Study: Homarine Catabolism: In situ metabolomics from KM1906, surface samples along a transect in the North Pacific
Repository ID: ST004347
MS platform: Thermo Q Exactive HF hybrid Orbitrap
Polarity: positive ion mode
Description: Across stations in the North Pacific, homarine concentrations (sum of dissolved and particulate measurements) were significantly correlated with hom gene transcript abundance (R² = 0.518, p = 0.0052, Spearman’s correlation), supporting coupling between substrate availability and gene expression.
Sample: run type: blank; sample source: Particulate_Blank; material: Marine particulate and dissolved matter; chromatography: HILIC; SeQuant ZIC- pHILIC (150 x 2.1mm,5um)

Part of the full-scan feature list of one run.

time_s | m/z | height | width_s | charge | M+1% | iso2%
1137 | 139.988 | 5.5e4 | 50 | - | - | -
1137 | 274.274 | 3.8e4 | 10 | - | - | -
1137 | 170.118 | 2.5e4 | 5 | - | - | -
1138 | 135.102 | 3.1e4 | 53 | - | - | -
1138 | 157.134 | 3.0e4 | 10 | - | - | -
1138 | 314.147 | 2.6e4 | 16 | - | - | -
1138 | 87.056 | 2.5e4 | 5 | - | - | -
1139 | 193.002 | 5.2e4 | 44 | - | - | -
1139 | 126.066 | 4.4e4 | 29 | - | - | -
1139 | 153.033 | 4.3e4 | 39 | - | - | -
1139 | 278.995 | 3.4e4 | 6 | - | - | -
1139 | 230.140 | 3.2e4 | 12 | - | - | -
1139 | 123.117 | 2.8e4 | 8 | - | - | -
1139 | 261.006 | 4.3e4 | 75 | - | - | -
1139 | 309.992 | 3.2e4 | 7 | - | - | -
1139 | 152.036 | 3.0e4 | 5 | - | - | -
1139 | 457.924 | 2.9e4 | 12 | - | - | -
1139 | 130.086 | 2.8e4 | 22 | - | - | -
1140 | 178.986 | 5.0e4 | 19 | - | - | -
1140 | 268.993 | 3.8e4 | 39 | - | - | -
1140 | 96.056 | 3.6e4 | 22 | - | - | -
1140 | 153.091 | 3.5e4 | 5 | - | - | -
1140 | 128.019 | 2.6e4 | 19 | - | - | -
1140 | 169.122 | 2.5e4 | 7 | - | - | -
1141 | 181.122 | 2.6e4 | 21 | - | - | -
1141 | 172.153 | 2.5e4 | 26 | - | - | -
1142 | 227.250 | 4.1e4 | 9 | - | - | -
1142 | 167.107 | 3.6e4 | 9 | - | - | -
1142 | 501.950 | 3.2e4 | 11 | - | - | -
1142 | 211.097 | 3.1e4 | 34 | - | - | -
1143 | 475.935 | 3.3e4 | 17 | - | - | -
1143 | 84.019 | 2.9e4 | 7 | - | - | -
1143 | 215.164 | 2.6e4 | 11 | - | - | -
1144 | 354.978 | 4.2e4 | 11 | - | - | -
1144 | 240.986 | 3.2e4 | 15 | - | - | -
1144 | 159.065 | 3.0e4 | 18 | - | - | -
1145 | 251.985 | 3.5e4 | 28 | - | - | -
1145 | 141.091 | 2.7e4 | 5 | - | - | -
1146 | 142.996 | 2.8e4 | 5 | - | - | -
1146 | 103.956 | 2.7e4 | 11 | - | - | -
1146 | 234.134 | 2.7e4 | 9 | - | - | -
1146 | 113.071 | 2.5e4 | 10 | - | - | -
1147 | 355.935 | 4.0e4 | 17 | - | - | -
1147 | 102.034 | 3.8e4 | 33 | - | - | -
1148 | 184.075 | 5.0e4 | 22 | - | - | -
1148 | 207.018 | 4.2e4 | 60 | - | - | -
1148 | 285.975 | 3.4e4 | 23 | - | - | -
1148 | 155.107 | 2.7e4 | 9 | - | - | -
1148 | 180.998 | 2.6e4 | 12 | - | - | -
1149 | 353.982 | 3.6e4 | 20 | - | - | -
1149 | 650.886 | 3.1e4 | 27 | - | - | -
1149 | 225.984 | 2.6e4 | 5 | - | - | -
1149 | 100.040 | 2.5e4 | 24 | - | - | -
1149 | 371.992 | 3.1e4 | 16 | - | - | -
1149 | 89.108 | 2.8e4 | 33 | - | - | -
1149 | 180.982 | 2.7e4 | 18 | - | - | -
1150 | 123.395 | 3.2e4 | 5 | - | - | -
1151 | 101.028 | 6.6e4 | 8 | - | - | -
1151 | 605.894 | 5.2e4 | 37 | - | - | -
1151 | 350.017 | 4.6e4 | 39 | - | - | -
1151 | 99.067 | 4.1e4 | 95 | - | - | -
1151 | 115.964 | 3.9e4 | 44 | - | - | -
1151 | 190.957 | 3.2e4 | 9 | - | - | -
1151 | 627.911 | 2.9e4 | 8 | - | - | -
1151 | 304.993 | 2.7e4 | 20 | - | - | -
1152 | 186.185 | 3.4e4 | 5 | - | - | -
1152 | 711.882 | 3.0e4 | 25 | - | - | -
1152 | 89.060 | 2.9e4 | 7 | - | - | -
1152 | 73.065 | 2.7e4 | 16 | - | - | -
1153 | 171.138 | 3.5e4 | 39 | - | - | -
1153 | 122.687 | 3.5e4 | 36 | - | - | -
1153 | 111.067 | 3.1e4 | 38 | - | - | -
1154 | 216.095 | 6.3e4 | 15 | - | - | -
1154 | 142.048 | 5.1e4 | 43 | - | - | -
1154 | 628.910 | 3.8e4 | 27 | - | - | -
1154 | 173.081 | 3.8e4 | 6 | - | - | -
1154 | 453.928 | 2.8e4 | 12 | - | - | -
1155 | 307.957 | 3.3e4 | 24 | - | - | -
1155 | 127.076 | 3.0e4 | 7 | - | - | -
1155 | 733.852 | 2.7e4 | 14 | - | - | -
1156 | 302.998 | 3.1e4 | 6 | - | - | -
1156 | 136.062 | 3.1e4 | 16 | - | - | -
1156 | 74.033 | 2.5e4 | 15 | - | - | -
1157 | 360.181 | 3.2e4 | 15 | - | - | -
1157 | 104.050 | 2.6e4 | 17 | - | - | -
1158 | 73.532 | 1.1e5 | 9 | - | - | -
1158 | 227.249 | 4.1e4 | 6 | - | - | -
1158 | 227.024 | 3.5e4 | 189 | - | - | -
1158 | 96.055 | 3.3e4 | 7 | - | - | -
1158 | 268.993 | 2.9e4 | 4 | - | - | -
1159 | 525.895 | 4.0e4 | 68 | - | - | -
1159 | 178.023 | 3.7e4 | 37 | - | - | -
1159 | 196.961 | 3.7e4 | 56 | - | - | -
1159 | 140.017 | 2.7e4 | 14 | - | - | -
1159 | 501.950 | 4.4e4 | 10 | - | - | -
1159 | 279.002 | 4.4e4 | 48 | - | - | -
1159 | 410.971 | 3.3e4 | 33 | - | - | -
1159 | 153.091 | 2.9e4 | 15 | - | - | -
1160 | 156.991 | 4.5e4 | 57 | - | - | -
1161 | 241.155 | 4.7e4 | 224 | - | - | -
1161 | 228.019 | 4.1e4 | 69 | - | - | -
1161 | 219.990 | 3.4e4 | 14 | - | - | -
1161 | 524.898 | 3.3e4 | 4 | - | - | -
1162 | 582.921 | 2.6e4 | 11 | - | - | -
1163 | 83.018 | 7.3e4 | 28 | - | - | -
1163 | 274.274 | 2.9e4 | 21 | - | - | -
1163 | 135.102 | 2.8e4 | 15 | - | - | -
1163 | 123.396 | 2.6e4 | 5 | - | - | -
1164 | 227.254 | 4.6e4 | 63 | - | - | -
1164 | 604.896 | 4.1e4 | 26 | - | - | -
1164 | 173.993 | 4.0e4 | 33 | - | - | -
1164 | 355.934 | 2.8e4 | 10 | - | - | -
1165 | 183.033 | 5.6e4 | 10 | - | - | -
1165 | 83.039 | 5.3e4 | 44 | - | - | -
1165 | 161.014 | 4.2e4 | 24 | - | - | -
1165 | 123.067 | 3.3e4 | 10 | - | - | -
1166 | 236.953 | 4.3e4 | 29 | - | - | -
1166 | 142.996 | 3.8e4 | 28 | - | - | -
1167 | 353.982 | 4.0e4 | 43 | - | - | -
1167 | 316.000 | 3.2e4 | 18 | - | - | -
1167 | 188.128 | 3.2e4 | 15 | - | - | -
1167 | 89.060 | 3.0e4 | 6 | - | - | -
1167 | 241.004 | 2.6e4 | 24 | - | - | -
1167 | 152.036 | 2.6e4 | 6 | - | - | -
1168 | 216.095 | 8.0e4 | 15 | - | - | -
1168 | 101.028 | 5.8e4 | 16 | - | - | -
1168 | 137.056 | 3.1e4 | 26 | - | - | -
1168 | 480.941 | 2.7e4 | 7 | - | - | -
1168 | 150.027 | 7.0e4 | 24 | - | - | -
1168 | 394.007 | 5.3e4 | 27 | - | - | -
1168 | 648.886 | 4.3e4 | 23 | - | - | -
1168 | 121.966 | 3.4e4 | 20 | - | - | -
1168 | 167.061 | 2.8e4 | 5 | - | - | -
1168 | 215.164 | 2.7e4 | 13 | - | - | -
1169 | 290.269 | 3.2e4 | 11 | - | - | -
1169 | 167.107 | 2.8e4 | 12 | - | - | -
1169 | 302.998 | 2.6e4 | 14 | - | - | -
1170 | 190.957 | 2.8e4 | 10 | - | - | -
1171 | 198.185 | 3.1e4 | 11 | - | - | -
1171 | 475.935 | 3.0e4 | 15 | - | - | -
1172 | 77.039 | 6.8e4 | 17 | - | - | -
1172 | 106.038 | 3.8e4 | 20 | - | - | -
1172 | 159.065 | 2.9e4 | 21 | - | - | -
1173 | 183.035 | 3.8e4 | 10 | - | - | -
1173 | 229.199 | 3.5e4 | 19 | - | - | -
1173 | 113.071 | 2.9e4 | 27 | - | - | -
1173 | 183.994 | 2.9e4 | 8 | - | - | -
1173 | 627.912 | 2.6e4 | 12 | - | - | -
1174 | 243.017 | 4.5e4 | 76 | - | - | -
1174 | 144.139 | 3.3e4 | 38 | - | - | -
1175 | 241.155 | 3.9e4 | 27 | - | - | -
1175 | 155.107 | 3.0e4 | 26 | - | - | -
1176 | 152.036 | 3.3e4 | 6 | - | - | -
1176 | 84.045 | 2.8e4 | 5 | - | - | -
1177 | 480.941 | 3.7e4 | 19 | - | - | -
1177 | 118.986 | 3.0e4 | 6 | - | - | -
1177 | 123.993 | 2.5e4 | 9 | - | - | -
1178 | 102.034 | 4.5e4 | 6 | - | - | -
1178 | 409.937 | 2.9e4 | 10 | - | - | -
1178 | 310.988 | 2.7e4 | 8 | - | - | -
1178 | 230.085 | 2.6e4 | 9 | - | - | -
1178 | 181.123 | 3.5e4 | 18 | - | - | -
1178 | 219.990 | 3.1e4 | 9 | - | - | -
1178 | 171.138 | 3.0e4 | 6 | - | - | -
1178 | 139.112 | 2.9e4 | 10 | - | - | -
1178 | 504.914 | 2.6e4 | 11 | - | - | -
1179 | 456.959 | 4.5e4 | 110 | - | - | -
1179 | 87.056 | 2.8e4 | 18 | - | - | -
1180 | 228.019 | 3.4e4 | 20 | - | - | -
1180 | 123.067 | 3.3e4 | 12 | - | - | -
1181 | 108.081 | 2.7e4 | 16 | - | - | -
1182 | 605.893 | 4.7e4 | 18 | - | - | -
1182 | 710.881 | 4.5e4 | 39 | - | - | -
1182 | 130.086 | 4.0e4 | 42 | - | - | -
1182 | 205.086 | 3.8e4 | 9 | - | - | -
1182 | 142.123 | 3.0e4 | 6 | - | - | -
1183 | 77.039 | 5.7e4 | 11 | - | - | -
1183 | 96.056 | 4.2e4 | 28 | - | - | -
1183 | 111.040 | 4.2e4 | 24 | - | - | -
1183 | 180.073 | 3.3e4 | 11 | - | - | -
1183 | 161.041 | 2.8e4 | 19 | - | - | -
1184 | 343.296 | 3.8e4 | 13 | - | - | -
1184 | 360.181 | 3.3e4 | 24 | - | - | -
1184 | 114.956 | 3.0e4 | 20 | - | - | -
1184 | 136.000 | 2.8e4 | 24 | - | - | -
1185 | 101.028 | 6.9e4 | 34 | - | - | -
1185 | 475.935 | 3.7e4 | 60 | - | - | -
1185 | 101.060 | 2.7e4 | 5 | - | - | -
1185 | 104.050 | 2.7e4 | 15 | - | - | -
1185 | 84.019 | 2.5e4 | 13 | - | - | -
1186 | 354.978 | 3.3e4 | 29 | - | - | -
1186 | 141.114 | 3.1e4 | 29 | - | - | -
1186 | 627.912 | 2.7e4 | 6 | - | - | -
1186 | 169.122 | 2.6e4 | 9 | - | - | -
1187 | 124.004 | 8.7e4 | 82 | - | - | -
1187 | 183.033 | 3.5e4 | 32 | - | - | -
1187 | 91.030 | 3.3e4 | 39 | - | - | -
1187 | 84.064 | 2.9e4 | 14 | - | - | -
1188 | 227.245 | 4.5e4 | 27 | - | - | -
1188 | 240.998 | 2.7e4 | 12 | - | - | -
1188 | 501.949 | 2.7e4 | 11 | - | - | -
1188 | 713.880 | 3.4e4 | 23 | - | - | -
1188 | 274.274 | 3.0e4 | 21 | - | - | -
1188 | 224.988 | 2.7e4 | 6 | - | - | -
1188 | 304.993 | 2.6e4 | 7 | - | - | -
1189 | 172.153 | 3.3e4 | 19 | - | - | -
1189 | 202.040 | 3.2e4 | 12 | - | - | -
1189 | 272.970 | 2.7e4 | 18 | - | - | -
1190 | 229.016 | 2.7e4 | 12 | - | - | -
1191 | 137.056 | 3.5e4 | 15 | - | - | -
1191 | 126.066 | 3.3e4 | 8 | - | - | -
1191 | 310.988 | 3.2e4 | 7 | - | - | -
1192 | 190.050 | 3.5e4 | 18 | - | - | -
1193 | 229.073 | 5.5e4 | 59 | - | - | -
1193 | 648.887 | 5.0e4 | 17 | - | - | -
1193 | 153.033 | 3.5e4 | 9 | - | - | -
1193 | 278.995 | 3.2e4 | 11 | - | - | -
1194 | 280.999 | 3.1e4 | 8 | - | - | -
1194 | 142.123 | 2.9e4 | 32 | - | - | -
1194 | 199.053 | 2.8e4 | 29 | - | - | -
1194 | 355.935 | 2.6e4 | 6 | - | - | -
1194 | 197.154 | 2.5e4 | 9 | - | - | -
1195 | 136.997 | 3.7e4 | 8 | - | - | -
1195 | 173.081 | 2.8e4 | 13 | - | - | -
1195 | 372.989 | 2.6e4 | 6 | - | - | -
1196 | 114.956 | 2.6e4 | 8 | - | - | -
1197 | 173.993 | 3.6e4 | 13 | - | - | -
1197 | 336.326 | 3.4e4 | 4 | - | - | -
1197 | 140.017 | 3.0e4 | 25 | - | - | -
1197 | 127.017 | 3.0e4 | 9 | - | - | -
1197 | 112.076 | 2.7e4 | 12 | - | - | -
1197 | 97.065 | 2.6e4 | 17 | - | - | -
1197 | 241.025 | 2.6e4 | 15 | - | - | -
1197 | 126.021 | 2.6e4 | 15 | - | - | -
1197 | 139.076 | 3.4e4 | 7 | - | - | -
1197 | 211.097 | 3.3e4 | 30 | - | - | -
1198 | 142.048 | 5.2e4 | 15 | - | - | -
1198 | 142.996 | 3.5e4 | 16 | - | - | -
1198 | 290.269 | 3.5e4 | 19 | - | - | -
1198 | 105.074 | 3.0e4 | 9 | - | - | -
1198 | 225.984 | 3.0e4 | 8 | - | - | -
1198 | 183.994 | 2.8e4 | 24 | - | - | -
1198 | 215.972 | 2.6e4 | 13 | - | - | -
1199 | 85.077 | 6.2e4 | 11 | - | - | -
1199 | 307.957 | 3.9e4 | 35 | - | - | -
1199 | 118.986 | 3.8e4 | 6 | - | - | -
1199 | 115.060 | 3.5e4 | 13 | - | - | -
1199 | 667.892 | 2.7e4 | 9 | - | - | -
1201 | 77.039 | 6.0e4 | 24 | - | - | -
1201 | 167.107 | 3.0e4 | 16 | - | - | -
1202 | 227.244 | 3.4e4 | 16 | - | - | -
1202 | 202.040 | 2.6e4 | 15 | - | - | -
1204 | 123.396 | 3.2e4 | 15 | - | - | -
1204 | 360.181 | 2.8e4 | 15 | - | - | -
1204 | 331.962 | 2.6e4 | 7 | - | - | -
1205 | 712.880 | 5.4e4 | 34 | - | - | -
1205 | 198.149 | 3.7e4 | 11 | - | - | -
1205 | 223.021 | 3.5e4 | 74 | - | - | -
1205 | 104.050 | 3.2e4 | 17 | - | - | -
1205 | 141.091 | 2.9e4 | 8 | - | - | -
1205 | 501.950 | 2.7e4 | 10 | - | - | -
1206 | 324.077 | 5.0e4 | 43 | - | - | -
1206 | 202.180 | 4.0e4 | 95 | - | - | -
1206 | 115.123 | 3.6e4 | 17 | - | - | -
1206 | 135.102 | 3.2e4 | 33 | - | - | -
1206 | 175.054 | 2.8e4 | 6 | - | - | -
1206 | 123.117 | 2.7e4 | 13 | - | - | -
1206 | 144.139 | 2.6e4 | 12 | - | - | -
1207 | 73.532 | 1.3e5 | 93 | - | - | -
1207 | 64.017 | 6.3e4 | 90 | - | - | -
1207 | 480.941 | 3.9e4 | 22 | - | - | -
1207 | 215.164 | 2.5e4 | 5 | - | - | -
1207 | 183.034 | 3.4e4 | 14 | - | - | -
1207 | 198.185 | 2.9e4 | 22 | - | - | -
1207 | 289.000 | 2.7e4 | 25 | - | - | -
1207 | 83.039 | 2.7e4 | 11 | - | - | -
1207 | 164.136 | 2.5e4 | 10 | - | - | -
1208 | 74.531 | 3.2e4 | 6 | - | - | -
1209 | 297.049 | 3.0e4 | 9 | - | - | -
1209 | 182.028 | 2.9e4 | 24 | - | - | -
1209 | 112.076 | 2.7e4 | 9 | - | - | -
1210 | 307.957 | 2.9e4 | 12 | - | - | -
1210 | 153.091 | 2.9e4 | 9 | - | - | -
1211 | 647.885 | 6.2e4 | 15 | - | - | -
1211 | 105.045 | 5.3e4 | 34 | - | - | -
1211 | 71.030 | 2.7e4 | 5 | - | - | -
1212 | 650.885 | 4.0e4 | 27 | - | - | -
1212 | 122.687 | 3.8e4 | 89 | - | - | -
1213 | 112.062 | 1.2e5 | 22 | - | - | -
1213 | 95.061 | 7.7e4 | 16 | - | - | -
1213 | 367.095 | 6.2e4 | 8 | - | - | -
1213 | 96.056 | 5.0e4 | 11 | - | - | -
1213 | 279.002 | 3.7e4 | 38 | - | - | -
1213 | 199.053 | 3.2e4 | 48 | - | - | -
1213 | 91.051 | 3.2e4 | 5 | - | - | -
1214 | 97.077 | 5.1e4 | 15 | - | - | -
1214 | 87.056 | 3.8e4 | 23 | - | - | -
1214 | 102.029 | 3.6e4 | 38 | - | - | -
1214 | 159.022 | 3.3e4 | 11 | - | - | -
1215 | 85.052 | 4.4e4 | 24 | - | - | -
1215 | 316.000 | 3.4e4 | 31 | - | - | -
1215 | 155.107 | 3.3e4 | 6 | - | - | -
1215 | 225.985 | 2.9e4 | 8 | - | - | -
1215 | 457.925 | 2.6e4 | 7 | - | - | -
1216 | 108.045 | 3.2e4 | 7 | - | - | -
1216 | 111.067 | 3.2e4 | 12 | - | - | -
1216 | 130.086 | 2.9e4 | 10 | - | - | -
1216 | 99.067 | 2.8e4 | 15 | - | - | -
1216 | 201.044 | 2.6e4 | 9 | - | - | -
1217 | 120.033 | 8.3e4 | 95 | - | - | -
1217 | 227.240 | 4.7e4 | 31 | - | - | -
1217 | 339.264 | 4.1e4 | 14 | - | - | -
1217 | 140.017 | 3.7e4 | 13 | - | - | -
1217 | 126.067 | 3.5e4 | 47 | - | - | -
1217 | 224.988 | 3.4e4 | 5 | - | - | -
1217 | 136.000 | 3.4e4 | 45 | - | - | -
1217 | 627.912 | 3.3e4 | 18 | - | - | -
1217 | 89.060 | 3.1e4 | 15 | - | - | -
1217 | 142.048 | 6.1e4 | 52 | - | - | -
1217 | 127.076 | 3.0e4 | 18 | - | - | -
1217 | 354.978 | 2.9e4 | 7 | - | - | -
1217 | 91.030 | 2.7e4 | 24 | - | - | -
1217 | 73.077 | 2.5e4 | 21 | - | - | -
1218 | 106.038 | 3.3e4 | 27 | - | - | -
1218 | 181.122 | 3.2e4 | 34 | - | - | -
1218 | 234.185 | 2.8e4 | 5 | - | - | -
1218 | 501.950 | 2.7e4 | 10 | - | - | -
1219 | 83.039 | 6.1e4 | 11 | - | - | -
1219 | 156.138 | 4.3e4 | 117 | - | - | -
1219 | 88.051 | 4.0e4 | 12 | - | - | -
1219 | 584.919 | 2.8e4 | 12 | - | - | -
1219 | 525.895 | 2.7e4 | 12 | - | - | -
1220 | 98.978 | 4.2e4 | 22 | - | - | -
1220 | 114.956 | 3.4e4 | 16 | - | - | -
1220 | 212.165 | 3.4e4 | 9 | - | - | -
1220 | 182.024 | 2.9e4 | 8 | - | - | -
1221 | 183.033 | 3.6e4 | 10 | - | - | -
1221 | 100.040 | 3.3e4 | 101 | - | - | -
1222 | 124.004 | 9.8e4 | 8 | - | - | -
1222 | 240.986 | 4.2e4 | 66 | - | - | -
1222 | 190.957 | 3.0e4 | 24 | - | - | -
1222 | 167.061 | 2.6e4 | 10 | - | - | -
1223 | 710.879 | 7.0e4 | 10 | 1 | 42 | -
1223 | 196.961 | 3.9e4 | 34 | - | - | -
1223 | 128.019 | 3.5e4 | 46 | - | - | -
1223 | 96.053 | 3.2e4 | 14 | - | - | -
1224 | 343.154 | 3.9e4 | 57 | - | - | -
1224 | 330.966 | 2.8e4 | 22 | - | - | -
1225 | 244.024 | 2.8e4 | 11 | - | - | -
1225 | 111.067 | 2.7e4 | 8 | - | - | -
1226 | 145.028 | 4.2e4 | 30 | - | - | -
1226 | 141.091 | 2.7e4 | 6 | - | - | -
1226 | 219.990 | 4.0e4 | 53 | - | - | -
1226 | 251.985 | 3.5e4 | 11 | - | - | -
1226 | 153.091 | 3.4e4 | 22 | - | - | -
1226 | 229.199 | 3.3e4 | 17 | - | - | -
1226 | 102.029 | 3.2e4 | 65 | - | - | -
1226 | 198.996 | 2.9e4 | 19 | - | - | -
1226 | 477.933 | 2.8e4 | 5 | - | - | -
1226 | 215.164 | 2.8e4 | 8 | - | - | -
1227 | 216.095 | 8.1e4 | 39 | - | - | -
1227 | 106.038 | 3.7e4 | 20 | - | - | -
1227 | 144.139 | 3.4e4 | 13 | - | - | -
1227 | 201.021 | 2.6e4 | 9 | - | - | -
1227 | 108.081 | 2.5e4 | 5 | - | - | -
1228 | 114.559 | 1.3e5 | 12 | - | - | -
1228 | 159.065 | 3.1e4 | 42 | - | - | -
1228 | 371.993 | 3.1e4 | 5 | - | - | -
1228 | 666.891 | 2.9e4 | 6 | - | - | -
1229 | 240.986 | 3.7e4 | 69 | - | - | -
1229 | 211.097 | 2.8e4 | 16 | - | - | -
1230 | 307.957 | 3.5e4 | 12 | - | - | -
1230 | 130.086 | 3.2e4 | 9 | - | - | -
1230 | 104.107 | 2.9e4 | 6 | - | - | -
1231 | 136.062 | 4.4e4 | 17 | - | - | -
1231 | 65.012 | 3.0e4 | 13 | - | - | -
1232 | 74.061 | 1.3e5 | 73 | - | - | -
1232 | 102.034 | 3.3e4 | 5 | - | - | -
1232 | 71.030 | 3.3e4 | 15 | - | - | -
1233 | 227.237 | 4.6e4 | 20 | - | - | -
1233 | 118.986 | 2.9e4 | 20 | - | - | -
1234 | 73.077 | 4.3e4 | 12 | - | - | -
1234 | 183.036 | 3.7e4 | 16 | - | - | -
1234 | 480.940 | 3.3e4 | 10 | - | - | -
1234 | 157.980 | 3.3e4 | 8 | - | - | -
1234 | 139.112 | 3.2e4 | 13 | - | - | -
1234 | 175.054 | 3.0e4 | 6 | - | - | -
1234 | 524.898 | 2.9e4 | 11 | - | - | -
1234 | 97.001 | 2.7e4 | 8 | - | - | -
1234 | 123.113 | 2.5e4 | 7 | - | - | -
1235 | 138.028 | 8.0e4 | 190 | - | - | -
1235 | 105.034 | 4.0e4 | 33 | - | - | -
1235 | 117.989 | 2.9e4 | 18 | - | - | -
1235 | 309.992 | 2.6e4 | 12 | - | - | -
1236 | 161.013 | 3.9e4 | 65 | - | - | -
1236 | 312.041 | 2.8e4 | 7 | - | - | -
1236 | 156.991 | 2.8e4 | 17 | - | - | -
1236 | 169.122 | 3.7e4 | 24 | - | - | -
1236 | 239.128 | 2.8e4 | 11 | - | - | -
1236 | 140.017 | 2.6e4 | 13 | - | - | -
